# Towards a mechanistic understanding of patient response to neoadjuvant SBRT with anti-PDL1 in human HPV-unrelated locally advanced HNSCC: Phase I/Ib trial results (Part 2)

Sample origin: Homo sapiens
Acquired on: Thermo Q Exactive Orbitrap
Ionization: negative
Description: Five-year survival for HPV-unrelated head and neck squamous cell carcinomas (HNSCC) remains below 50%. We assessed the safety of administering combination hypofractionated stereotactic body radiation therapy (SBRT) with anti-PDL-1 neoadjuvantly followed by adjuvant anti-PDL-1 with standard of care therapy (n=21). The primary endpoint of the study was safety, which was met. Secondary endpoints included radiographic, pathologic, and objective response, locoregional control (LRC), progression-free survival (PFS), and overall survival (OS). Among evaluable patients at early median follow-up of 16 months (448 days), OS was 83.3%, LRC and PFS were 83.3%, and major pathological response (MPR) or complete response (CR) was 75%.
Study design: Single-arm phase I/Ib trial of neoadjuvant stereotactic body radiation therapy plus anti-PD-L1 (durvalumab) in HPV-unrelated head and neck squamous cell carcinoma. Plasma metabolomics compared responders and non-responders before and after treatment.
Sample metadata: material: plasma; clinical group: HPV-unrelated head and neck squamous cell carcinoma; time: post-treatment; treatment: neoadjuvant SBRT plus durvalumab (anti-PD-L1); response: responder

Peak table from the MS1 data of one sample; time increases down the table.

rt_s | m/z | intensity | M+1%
2 | 147.055 | 5.4e3 | -
3 | 391.020 | 3.8e3 | -
5 | 153.054 | 5.1e3 | -
5 | 172.105 | 5.0e3 | -
5 | 155.035 | 4.8e3 | -
5 | 184.072 | 3.8e3 | -
5 | 152.034 | 3.6e3 | -
5 | 101.981 | 3.4e3 | -
6 | 145.024 | 5.2e3 | -
6 | 190.954 | 3.9e3 | -
7 | 131.035 | 1.4e4 | -
7 | 116.971 | 5.6e3 | -
7 | 139.075 | 4.5e3 | -
8 | 162.018 | 4.6e3 | -
8 | 124.058 | 3.9e3 | -
8 | 167.070 | 4.2e3 | -
9 | 217.002 | 2.0e5 | 7
9 | 256.959 | 1.7e4 | -
9 | 131.035 | 1.2e4 | -
9 | 214.948 | 1.2e4 | -
9 | 206.979 | 7.6e3 | -
9 | 318.929 | 6.0e3 | -
9 | 155.960 | 5.7e3 | -
9 | 159.014 | 5.6e3 | -
9 | 150.953 | 5.2e3 | -
9 | 200.880 | 5.2e3 | -
9 | 304.914 | 4.4e3 | -
9 | 100.015 | 4.0e3 | -
9 | 153.091 | 3.8e3 | -
9 | 136.931 | 2.4e4 | -
9 | 178.942 | 2.3e4 | -
9 | 166.923 | 1.5e4 | -
9 | 119.033 | 5.7e3 | -
9 | 204.966 | 4.7e3 | -
9 | 138.055 | 4.6e3 | -
9 | 239.077 | 4.5e3 | -
9 | 192.958 | 3.8e3 | -
10 | 196.943 | 5.1e3 | -
10 | 150.001 | 4.4e3 | -
10 | 145.941 | 4.3e3 | -
10 | 116.985 | 3.7e3 | -
11 | 115.002 | 6.7e3 | -
11 | 123.007 | 4.7e3 | -
12 | 129.018 | 6.2e3 | -
12 | 391.021 | 5.0e3 | -
12 | 142.995 | 4.4e3 | -
12 | 106.016 | 5.5e3 | -
13 | 203.056 | 5.2e3 | -
13 | 153.055 | 4.9e3 | -
13 | 163.025 | 4.3e3 | -
14 | 152.034 | 4.6e3 | -
14 | 134.023 | 3.7e3 | -
14 | 129.018 | 6.2e3 | -
14 | 162.018 | 4.4e3 | -
15 | 197.807 | 1.4e4 | -
15 | 174.969 | 6.0e3 | -
15 | 83.012 | 5.5e3 | -
15 | 153.867 | 3.7e3 | -
15 | 255.822 | 4.6e3 | -
16 | 96.976 | 4.6e3 | -
16 | 131.035 | 1.3e4 | -
16 | 93.019 | 4.2e3 | -
17 | 203.092 | 4.8e3 | -
17 | 235.962 | 4.3e3 | -
17 | 106.003 | 4.2e3 | -
17 | 139.075 | 4.2e3 | -
18 | 213.149 | 4.8e3 | -
18 | 150.953 | 5.1e3 | -
19 | 131.035 | 1.3e4 | -
19 | 195.810 | 1.1e4 | -
19 | 222.976 | 7.1e3 | -
19 | 120.953 | 4.0e3 | -
19 | 187.009 | 7.7e4 | 12
19 | 201.025 | 5.5e4 | -
19 | 208.960 | 1.5e4 | -
19 | 203.022 | 9.6e3 | -
19 | 115.002 | 6.6e3 | -
19 | 147.019 | 6.1e3 | -
19 | 167.833 | 5.3e3 | -
19 | 147.963 | 5.2e3 | -
19 | 135.956 | 4.9e3 | -
19 | 135.066 | 4.3e3 | -
19 | 189.966 | 4.2e3 | -
19 | 145.024 | 4.1e3 | -
20 | 171.076 | 6.1e3 | -
20 | 207.105 | 4.7e3 | -
20 | 135.038 | 4.4e3 | -
20 | 144.073 | 4.0e3 | -
20 | 143.034 | 3.9e3 | -
20 | 189.974 | 2.2e4 | -
20 | 159.014 | 1.1e4 | -
20 | 148.948 | 9.0e3 | -
20 | 158.938 | 4.6e3 | -
20 | 304.914 | 4.4e3 | -
21 | 178.948 | 1.2e4 | -
21 | 102.987 | 1.1e4 | -
21 | 190.928 | 9.7e3 | -
21 | 121.941 | 8.8e3 | -
21 | 167.070 | 5.1e3 | -
21 | 192.927 | 1.3e4 | -
